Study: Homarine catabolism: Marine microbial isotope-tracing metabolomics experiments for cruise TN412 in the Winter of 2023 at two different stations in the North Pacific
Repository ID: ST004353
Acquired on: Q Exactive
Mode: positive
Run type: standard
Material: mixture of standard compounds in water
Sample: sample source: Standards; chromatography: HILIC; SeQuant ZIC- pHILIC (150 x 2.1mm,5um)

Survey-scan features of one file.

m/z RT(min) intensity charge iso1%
369.135 1.82 4.1e4 - -
219.123 1.84 1.2e5 - -
310.186 1.84 5.4e4 - -
198.185 1.84 4.6e4 - -
247.118 1.84 3.7e4 - -
112.050 1.84 3.6e4 - -
297.042 1.86 4.3e4 - -
297.095 1.87 1.2e5 - -
348.165 1.87 4.5e4 - -
319.076 1.89 4.6e4 - -
218.103 1.89 3.1e4 - -
592.804 1.89 3.0e4 - -
228.123 1.89 2.9e4 - -
279.082 1.90 9.7e4 - -
636.794 1.90 4.0e4 - -
127.075 1.90 3.8e4 - -
226.905 1.90 2.8e4 - -
248.095 1.92 9.7e4 - -
285.201 1.92 6.0e4 - -
134.081 1.92 4.9e4 - -
358.234 1.92 3.8e4 - -
402.016 1.92 3.4e4 - -
310.062 1.92 3.4e4 - -
104.037 1.92 3.1e4 - -
119.071 1.93 2.2e5 - -
252.144 1.93 1.4e5 - -
392.288 1.93 4.0e4 - -
286.180 1.93 3.4e4 - -
188.027 1.93 3.2e4 - -
142.123 1.95 4.2e4 - -
676.812 1.95 4.2e4 - -
251.985 1.95 3.9e4 - -
199.169 1.95 3.8e4 - -
338.056 1.95 3.6e4 - -
197.117 1.95 3.4e4 - -
118.123 1.95 2.6e4 - -
643.839 1.95 2.6e4 - -
97.077 1.96 2.7e5 - -
122.072 1.96 2.5e5 - -
110.072 1.96 2.2e5 - -
103.087 1.96 2.2e5 - -
151.098 1.96 2.2e5 - -
87.056 1.96 1.5e5 - -
152.082 1.96 1.2e5 - -
99.092 1.96 1.1e5 - -
127.087 1.96 1.0e5 - -
117.066 1.96 8.3e4 - -
311.103 1.96 7.2e4 - -
212.074 1.96 5.9e4 - -
69.045 1.96 4.8e4 - -
217.089 1.96 3.7e4 - -
91.051 1.96 2.7e4 - -
259.148 1.98 8.0e4 - -
213.931 1.98 4.4e4 - -
226.180 1.98 4.0e4 - -
303.043 1.99 8.1e4 - -
215.128 1.99 3.7e4 - -
359.888 1.99 2.9e4 - -
263.050 2.01 1.9e5 - -
306.155 2.01 6.7e4 - -
239.149 2.01 5.8e4 - -
205.190 2.01 5.1e4 - -
112.051 2.01 5.1e4 - -
84.081 2.01 3.4e4 - -
261.070 2.01 3.2e4 - -
115.039 2.02 2.3e5 - -
133.050 2.02 1.6e5 - -
308.171 2.02 4.4e4 - -
73.085 2.02 3.2e4 - -
258.054 2.02 2.8e4 - -
100.076 2.04 2.2e5 - -
335.979 2.04 4.6e4 - -
112.200 2.04 3.6e4 - -
205.107 2.05 5.5e4 - -
216.095 2.05 4.3e4 - -
65.027 2.05 3.5e4 - -
213.094 2.05 3.0e4 - -
147.959 2.05 2.9e4 - -
354.051 2.05 2.9e4 - -
255.084 2.07 2.8e5 - -
250.165 2.07 1.3e5 - -
157.084 2.07 1.1e5 - -
135.102 2.07 9.7e4 - -
152.128 2.07 8.4e4 - -
147.003 2.07 7.6e4 - -
117.091 2.07 6.8e4 - -
144.102 2.07 5.9e4 - -
343.296 2.07 4.8e4 - -
356.979 2.07 4.4e4 - -
121.065 2.07 4.4e4 - -
474.201 2.07 4.4e4 - -
266.160 2.07 3.5e4 - -
120.066 2.07 3.3e4 - -
164.137 2.07 3.1e4 - -
176.128 2.08 2.5e5 1 11
291.007 2.08 6.9e4 - -
227.089 2.08 6.7e4 - -
298.028 2.08 6.2e4 - -
159.031 2.08 4.5e4 - -
283.103 2.08 3.0e4 - -
